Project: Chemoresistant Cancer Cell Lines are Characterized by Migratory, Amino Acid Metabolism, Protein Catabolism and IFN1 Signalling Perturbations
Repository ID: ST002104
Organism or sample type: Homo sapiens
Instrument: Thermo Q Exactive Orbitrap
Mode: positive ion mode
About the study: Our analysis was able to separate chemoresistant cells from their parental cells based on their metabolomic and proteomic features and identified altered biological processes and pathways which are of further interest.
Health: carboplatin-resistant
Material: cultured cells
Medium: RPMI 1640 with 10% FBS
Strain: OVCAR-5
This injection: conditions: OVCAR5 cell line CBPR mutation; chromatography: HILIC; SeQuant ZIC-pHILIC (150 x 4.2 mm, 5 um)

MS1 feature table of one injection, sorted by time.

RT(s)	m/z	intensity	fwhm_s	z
1294	142.9481	7.8e5	109	-
1295	621.6940	6.8e5	7	-
1300	144.9977	6.2e5	32	-
1303	144.9630	8.4e5	12	-
1303	621.5688	6.2e5	9	-
1308	189.1346	9.6e5	20	-
1314	191.1028	7.1e5	14	-
1316	169.0947	1.5e6	16	-
1316	358.2004	1.3e6	11	1
1316	709.7913	7.3e5	22	-
1317	155.1270	3.4e6	13	-
1317	145.0015	8.3e5	5	-
1317	137.1035	5.8e5	13	-
1319	97.9915	6.7e5	42	-
1331	144.9607	5.9e5	20	-
1346	144.9605	7.0e5	7	-
1355	145.0020	5.8e5	15	-
1360	97.9915	7.4e5	31	-
1371	97.9915	6.9e5	17	-
1378	144.9931	5.9e5	88	-
1382	709.9341	1.0e6	20	-
1382	621.5687	7.1e5	6	-
1382	137.0599	5.6e5	23	-
1385	618.0718	6.0e5	6	-
1387	175.0981	2.0e6	9	-
1388	709.7908	1.6e6	4	-
1388	710.2200	8.8e5	27	-
1389	710.0769	1.3e6	12	-
1389	175.1811	9.9e5	10	-
1389	175.0625	7.3e5	8	-
1389	138.0683	6.0e5	44	-
1390	621.1925	7.0e5	12	2
1391	197.1009	1.9e6	27	-
1392	621.4441	8.6e5	25	-
1393	349.2304	3.4e6	16	1
1393	116.0707	1.9e6	32	-
1393	621.3178	1.2e6	7	-
1394	158.0925	2.6e6	28	1
1394	130.0975	1.7e6	29	-
1394	371.2121	7.7e5	16	-
1394	709.6478	5.8e5	13	-
1398	175.1348	3.5e6	25	-
1398	175.1442	1.8e6	11	-
1398	175.1486	1.3e6	5	-
1398	175.0851	6.3e5	9	-
1398	220.1126	5.8e5	21	-
1400	175.1771	1.0e6	27	-
1402	710.3634	5.9e5	7	-
1409	621.1921	7.9e5	8	-
1415	97.9915	7.7e5	48	-
1426	144.9941	6.5e5	102	-
1427	144.9703	5.6e5	136	-
1429	189.1346	2.1e6	25	-
1432	97.9915	6.8e5	27	-
1461	119.0397	5.8e5	179	-
1518	97.9915	6.7e5	59	-
1535	125.9537	1.0e6	307	-
1537	220.1906	1.1e6	159	-
1540	97.9915	6.8e5	14	-
1546	123.9549	1.6e6	399	-
1547	97.9915	7.3e5	18	-
1572	185.1537	7.2e5	196	-
1572	138.9846	6.1e5	143	-
1576	203.1641	6.0e5	171	-
1580	121.9581	2.6e6	404	-
1580	212.0874	1.8e6	11	-
1591	97.9915	7.2e5	33	-
1606	212.0567	7.0e5	9	-
1608	97.9915	7.4e5	24	-
1613	234.0770	1.7e6	216	-
1619	161.0962	1.0e6	11	-
1620	274.9317	9.8e5	5	-
1620	196.9545	9.4e5	4	-
1620	165.0548	7.8e5	8	-
1620	221.1170	6.6e5	7	-
1621	209.9149	2.0e6	7	-
1621	192.8876	2.0e6	12	-
1621	194.8859	2.0e6	10	-
1621	211.9132	1.8e6	6	-
1621	298.8474	1.2e6	7	-
1621	312.2169	1.2e6	7	1
1621	104.0708	8.3e5	8	-
1621	243.1957	8.1e5	7	-
1621	183.0655	8.0e5	7	-
1621	281.8198	7.8e5	7	-
1621	709.7899	7.6e5	5	-
1621	389.7784	7.2e5	7	-
1621	710.0764	7.1e5	7	-
1621	191.9990	6.0e5	5	-
1621	295.1902	5.7e5	6	-
1622	171.1129	3.0e6	21	1
1622	212.8970	2.9e6	8	-
1622	219.8992	2.8e6	8	-
1622	502.7115	2.6e6	9	1
1622	221.8974	2.4e6	8	-
1622	187.8829	2.1e6	7	-
1622	269.9762	1.7e6	6	-
1622	189.8812	1.7e6	7	-
1622	236.9172	1.6e6	12	-
1622	300.8457	1.6e6	6	-
